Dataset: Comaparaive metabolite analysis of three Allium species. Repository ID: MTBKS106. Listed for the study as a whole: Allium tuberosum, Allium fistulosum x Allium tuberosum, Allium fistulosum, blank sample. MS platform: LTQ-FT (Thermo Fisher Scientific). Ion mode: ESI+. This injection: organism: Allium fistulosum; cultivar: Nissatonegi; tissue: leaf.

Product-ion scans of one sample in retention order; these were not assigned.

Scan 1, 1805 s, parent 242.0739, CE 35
1) Masse 224.196, Int. 1.00
2) Masse 206.056, Int. 0.95
3) Masse 221.181, Int. 0.77
4) Masse 201.213, Int. 0.57
5) Masse 157.061, Int. 0.48
6) Masse 227.973, Int. 0.41
7) Masse 214.086, Int. 0.40
8) Masse 198.122, Int. 0.35
9) Masse 171.193, Int. 0.32
10) Masse 203.981, Int. 0.27
11) Masse 157.977, Int. 0.24
12) Masse 88.104, Int. 0.17
13) Masse 199.209, Int. 0.17
14) Masse 219.052, Int. 0.16
15) Masse 205.149, Int. 0.15
16) Masse 97.053, Int. 0.14
17) Masse 102.058, Int. 0.12
18) Masse 79.081, Int. 0.12
19) Masse 142.166, Int. 0.11
20) Masse 197.221, Int. 0.11
21) Masse 212.853, Int. 0.09
22) Masse 167.180, Int. 0.09
23) Masse 144.167, Int. 0.06
24) Masse 105.120, Int. 0.06
25) Masse 231.015, Int. 0.05
26) Masse 207.797, Int. 0.05
27) Masse 169.092, Int. 0.05
28) Masse 191.241, Int. 0.04

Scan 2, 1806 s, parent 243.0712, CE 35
1) Masse 225.076, Int. 1.00
2) Masse 234.814, Int. 0.64
3) Masse 202.004, Int. 0.53
4) Masse 198.907, Int. 0.43
5) Masse 221.178, Int. 0.27
6) Masse 159.148, Int. 0.24
7) Masse 196.810, Int. 0.19
8) Masse 206.942, Int. 0.13
9) Masse 176.929, Int. 0.13
10) Masse 99.080, Int. 0.12
11) Masse 213.759, Int. 0.10
12) Masse 171.166, Int. 0.10
13) Masse 203.051, Int. 0.09
14) Masse 175.098, Int. 0.09
15) Masse 200.165, Int. 0.09
16) Masse 158.195, Int. 0.08
17) Masse 113.030, Int. 0.08
18) Masse 143.152, Int. 0.07
19) Masse 229.032, Int. 0.07
20) Masse 186.218, Int. 0.06
21) Masse 130.136, Int. 0.06
22) Masse 102.075, Int. 0.06
23) Masse 204.946, Int. 0.06
24) Masse 215.211, Int. 0.05
25) Masse 195.159, Int. 0.05
26) Masse 88.001, Int. 0.05
27) Masse 211.184, Int. 0.05
28) Masse 201.042, Int. 0.04

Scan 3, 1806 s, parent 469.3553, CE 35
1) Masse 453.054, Int. 1.00
2) Masse 424.827, Int. 0.76
3) Masse 453.935, Int. 0.66
4) Masse 354.931, Int. 0.35
5) Masse 450.999, Int. 0.32
6) Masse 425.916, Int. 0.28
7) Masse 422.825, Int. 0.15
8) Masse 409.789, Int. 0.14
9) Masse 452.362, Int. 0.14
10) Masse 312.758, Int. 0.12
11) Masse 397.045, Int. 0.11
12) Masse 454.764, Int. 0.11
13) Masse 295.014, Int. 0.11
14) Masse 467.032, Int. 0.10
15) Masse 352.838, Int. 0.10
16) Masse 380.207, Int. 0.09
17) Masse 381.176, Int. 0.09
18) Masse 427.105, Int. 0.09
19) Masse 370.922, Int. 0.07
20) Masse 383.406, Int. 0.07
21) Masse 335.651, Int. 0.06
22) Masse 356.044, Int. 0.06
23) Masse 434.198, Int. 0.06
24) Masse 300.324, Int. 0.06
25) Masse 462.282, Int. 0.06
26) Masse 369.219, Int. 0.06
27) Masse 441.856, Int. 0.06
28) Masse 353.746, Int. 0.05

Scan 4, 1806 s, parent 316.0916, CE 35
1) Masse 298.221, Int. 1.00
2) Masse 274.988, Int. 0.97
3) Masse 238.900, Int. 0.39
4) Masse 273.039, Int. 0.39
5) Masse 297.180, Int. 0.34
6) Masse 253.127, Int. 0.32
7) Masse 288.219, Int. 0.30
8) Masse 270.127, Int. 0.29
9) Masse 306.928, Int. 0.28
10) Masse 261.198, Int. 0.26
11) Masse 300.052, Int. 0.24
12) Masse 295.162, Int. 0.23
13) Masse 258.007, Int. 0.20
14) Masse 308.720, Int. 0.20
15) Masse 284.175, Int. 0.19
16) Masse 271.176, Int. 0.17
17) Masse 272.265, Int. 0.17
18) Masse 156.923, Int. 0.16
19) Masse 238.033, Int. 0.16
20) Masse 255.206, Int. 0.15
21) Masse 279.326, Int. 0.14
22) Masse 301.165, Int. 0.14
23) Masse 216.179, Int. 0.14
24) Masse 247.917, Int. 0.13
25) Masse 164.214, Int. 0.11
26) Masse 189.149, Int. 0.10
27) Masse 200.202, Int. 0.09
28) Masse 218.894, Int. 0.09

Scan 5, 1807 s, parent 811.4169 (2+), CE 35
1) Masse 736.374, Int. 1.00
2) Masse 737.086, Int. 1.00
3) Masse 680.080, Int. 0.68
4) Masse 788.147, Int. 0.29
5) Masse 1164.499, Int. 0.23
6) Masse 722.610, Int. 0.20
7) Masse 681.004, Int. 0.18
8) Masse 1165.515, Int. 0.16
9) Masse 665.826, Int. 0.13
10) Masse 1065.539, Int. 0.12
11) Masse 1221.554, Int. 0.11
12) Masse 666.487, Int. 0.10
13) Masse 793.566, Int. 0.10
14) Masse 801.707, Int. 0.09
15) Masse 1066.572, Int. 0.08
16) Masse 1222.577, Int. 0.07
17) Masse 789.120, Int. 0.07
18) Masse 994.470, Int. 0.06
19) Masse 727.743, Int. 0.06
20) Masse 1166.525, Int. 0.06
21) Masse 723.495, Int. 0.05
22) Masse 308.229, Int. 0.04
23) Masse 780.141, Int. 0.04
24) Masse 792.749, Int. 0.03
25) Masse 728.451, Int. 0.03
26) Masse 1067.566, Int. 0.03
27) Masse 995.484, Int. 0.03
28) Masse 439.066, Int. 0.03

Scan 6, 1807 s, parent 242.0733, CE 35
1) Masse 201.024, Int. 1.00
2) Masse 224.209, Int. 0.56
3) Masse 204.055, Int. 0.37
4) Masse 212.133, Int. 0.33
5) Masse 205.199, Int. 0.32
6) Masse 219.033, Int. 0.32
7) Masse 206.129, Int. 0.30
8) Masse 116.036, Int. 0.20
9) Masse 158.150, Int. 0.19
10) Masse 178.151, Int. 0.18
11) Masse 223.191, Int. 0.17
12) Masse 213.023, Int. 0.16
13) Masse 197.129, Int. 0.15
14) Masse 198.078, Int. 0.14
15) Masse 176.197, Int. 0.12
16) Masse 227.281, Int. 0.11
17) Masse 165.849, Int. 0.11
18) Masse 79.009, Int. 0.09
19) Masse 96.128, Int. 0.09
20) Masse 167.899, Int. 0.08
21) Masse 187.156, Int. 0.06
22) Masse 215.210, Int. 0.06
23) Masse 142.856, Int. 0.04
24) Masse 193.134, Int. 0.04
25) Masse 93.096, Int. 0.03
26) Masse 222.074, Int. 0.03
27) Masse 167.200, Int. 0.03
28) Masse 106.104, Int. 0.02

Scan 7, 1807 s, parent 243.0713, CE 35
1) Masse 225.109, Int. 1.00
2) Masse 202.132, Int. 0.38
3) Masse 199.143, Int. 0.37
4) Masse 214.866, Int. 0.36
5) Masse 213.085, Int. 0.33
6) Masse 200.133, Int. 0.23
7) Masse 220.806, Int. 0.21
8) Masse 231.743, Int. 0.14
9) Masse 200.966, Int. 0.14
10) Masse 180.055, Int. 0.11
11) Masse 76.897, Int. 0.09
12) Masse 211.125, Int. 0.08
13) Masse 205.222, Int. 0.08
14) Masse 75.096, Int. 0.07
15) Masse 169.155, Int. 0.07
16) Masse 228.205, Int. 0.06
17) Masse 133.086, Int. 0.06
18) Masse 226.180, Int. 0.06
19) Masse 208.972, Int. 0.06
20) Masse 185.042, Int. 0.05
21) Masse 219.841, Int. 0.05
22) Masse 182.895, Int. 0.05
23) Masse 227.270, Int. 0.04
24) Masse 221.880, Int. 0.04
25) Masse 119.005, Int. 0.04
26) Masse 173.087, Int. 0.04
27) Masse 112.865, Int. 0.04
28) Masse 131.124, Int. 0.04

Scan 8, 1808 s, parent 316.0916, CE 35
1) Masse 298.183, Int. 1.00
2) Masse 288.049, Int. 0.61
3) Masse 274.968, Int. 0.53
4) Masse 273.149, Int. 0.43
5) Masse 228.175, Int. 0.29
6) Masse 274.003, Int. 0.27
7) Masse 299.816, Int. 0.21
8) Masse 260.897, Int. 0.20
9) Masse 297.125, Int. 0.18
10) Masse 296.256, Int. 0.16
11) Masse 292.894, Int. 0.15
12) Masse 308.208, Int. 0.15
13) Masse 295.304, Int. 0.14
14) Masse 250.251, Int. 0.13
15) Masse 252.316, Int. 0.11
16) Masse 223.264, Int. 0.11
17) Masse 280.331, Int. 0.09
18) Masse 288.823, Int. 0.09
19) Masse 261.741, Int. 0.09
20) Masse 309.112, Int. 0.08
21) Masse 289.756, Int. 0.08
22) Masse 160.180, Int. 0.08
23) Masse 260.025, Int. 0.08
24) Masse 245.214, Int. 0.07
25) Masse 171.200, Int. 0.07
26) Masse 214.988, Int. 0.07
27) Masse 242.154, Int. 0.07
28) Masse 150.116, Int. 0.07

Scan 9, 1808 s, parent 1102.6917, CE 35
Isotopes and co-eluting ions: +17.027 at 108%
1) Masse 665.283, Int. 1.00
2) Masse 666.339, Int. 0.82
3) Masse 1084.690, Int. 0.39
4) Masse 648.366, Int. 0.29
5) Masse 647.181, Int. 0.29
6) Masse 1044.516, Int. 0.26
7) Masse 485.455, Int. 0.24
8) Masse 486.335, Int. 0.15
9) Masse 1083.449, Int. 0.15
10) Masse 971.488, Int. 0.13
11) Masse 893.423, Int. 0.10
12) Masse 892.417, Int. 0.10
13) Masse 607.384, Int. 0.08
14) Masse 1043.483, Int. 0.07
15) Masse 514.240, Int. 0.07
16) Masse 608.368, Int. 0.06
17) Masse 970.667, Int. 0.06
18) Masse 504.375, Int. 0.06
19) Masse 340.391, Int. 0.06
20) Masse 505.430, Int. 0.05
21) Masse 746.317, Int. 0.05
22) Masse 487.253, Int. 0.05
23) Masse 989.549, Int. 0.05
24) Masse 891.596, Int. 0.05
25) Masse 1084.049, Int. 0.04
26) Masse 745.339, Int. 0.04
27) Masse 339.175, Int. 0.04
28) Masse 391.181, Int. 0.04

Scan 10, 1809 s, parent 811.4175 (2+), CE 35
1) Masse 736.616, Int. 1.00
2) Masse 679.772, Int. 0.23
3) Masse 680.426, Int. 0.22
4) Masse 737.558, Int. 0.15
5) Masse 1164.530, Int. 0.15
6) Masse 666.086, Int. 0.14
7) Masse 722.649, Int. 0.10
8) Masse 787.878, Int. 0.10
9) Masse 788.649, Int. 0.10
10) Masse 1165.545, Int. 0.08
11) Masse 1065.481, Int. 0.08
12) Masse 681.071, Int. 0.07
13) Masse 793.115, Int. 0.07
14) Masse 1221.526, Int. 0.06
15) Masse 1222.611, Int. 0.06
16) Masse 801.770, Int. 0.06
17) Masse 794.060, Int. 0.04
18) Masse 994.443, Int. 0.04
19) Masse 1066.521, Int. 0.03
20) Masse 727.641, Int. 0.03
21) Masse 1166.524, Int. 0.03
22) Masse 667.015, Int. 0.03
23) Masse 308.204, Int. 0.03
24) Masse 538.311, Int. 0.02
25) Masse 728.463, Int. 0.02

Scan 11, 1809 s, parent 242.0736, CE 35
1) Masse 200.944, Int. 1.00
2) Masse 205.874, Int. 0.69
3) Masse 213.926, Int. 0.55
4) Masse 204.003, Int. 0.51
5) Masse 224.241, Int. 0.46
6) Masse 168.214, Int. 0.31
7) Masse 196.201, Int. 0.28
8) Masse 101.926, Int. 0.21
9) Masse 227.887, Int. 0.21
10) Masse 182.113, Int. 0.19
11) Masse 146.033, Int. 0.17
12) Masse 157.072, Int. 0.17
13) Masse 150.122, Int. 0.13
14) Masse 167.049, Int. 0.11
15) Masse 240.117, Int. 0.11
16) Masse 184.073, Int. 0.09
17) Masse 222.109, Int. 0.09
18) Masse 143.156, Int. 0.08
19) Masse 158.082, Int. 0.08
20) Masse 227.061, Int. 0.07
21) Masse 166.041, Int. 0.07
22) Masse 100.060, Int. 0.06
23) Masse 137.178, Int. 0.06
24) Masse 141.971, Int. 0.06
25) Masse 172.209, Int. 0.05
26) Masse 184.895, Int. 0.05
27) Masse 96.963, Int. 0.05
28) Masse 176.081, Int. 0.04

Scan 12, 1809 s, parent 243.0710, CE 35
1) Masse 201.915, Int. 1.00
2) Masse 225.099, Int. 0.71
3) Masse 198.962, Int. 0.22
4) Masse 235.094, Int. 0.18
5) Masse 137.051, Int. 0.14
6) Masse 215.153, Int. 0.14
7) Masse 198.160, Int. 0.10
8) Masse 183.080, Int. 0.09
9) Masse 208.905, Int. 0.08
10) Masse 156.874, Int. 0.08
11) Masse 149.108, Int. 0.08
12) Masse 200.002, Int. 0.08
13) Masse 211.245, Int. 0.08
14) Masse 234.205, Int. 0.07
15) Masse 169.174, Int. 0.06
16) Masse 138.993, Int. 0.06
17) Masse 227.764, Int. 0.06
18) Masse 225.995, Int. 0.05
19) Masse 210.172, Int. 0.05
20) Masse 216.270, Int. 0.05
21) Masse 235.749, Int. 0.04
22) Masse 185.134, Int. 0.04
23) Masse 159.111, Int. 0.03
24) Masse 179.911, Int. 0.03
25) Masse 187.147, Int. 0.03
26) Masse 207.119, Int. 0.03
27) Masse 203.198, Int. 0.02
28) Masse 197.061, Int. 0.02
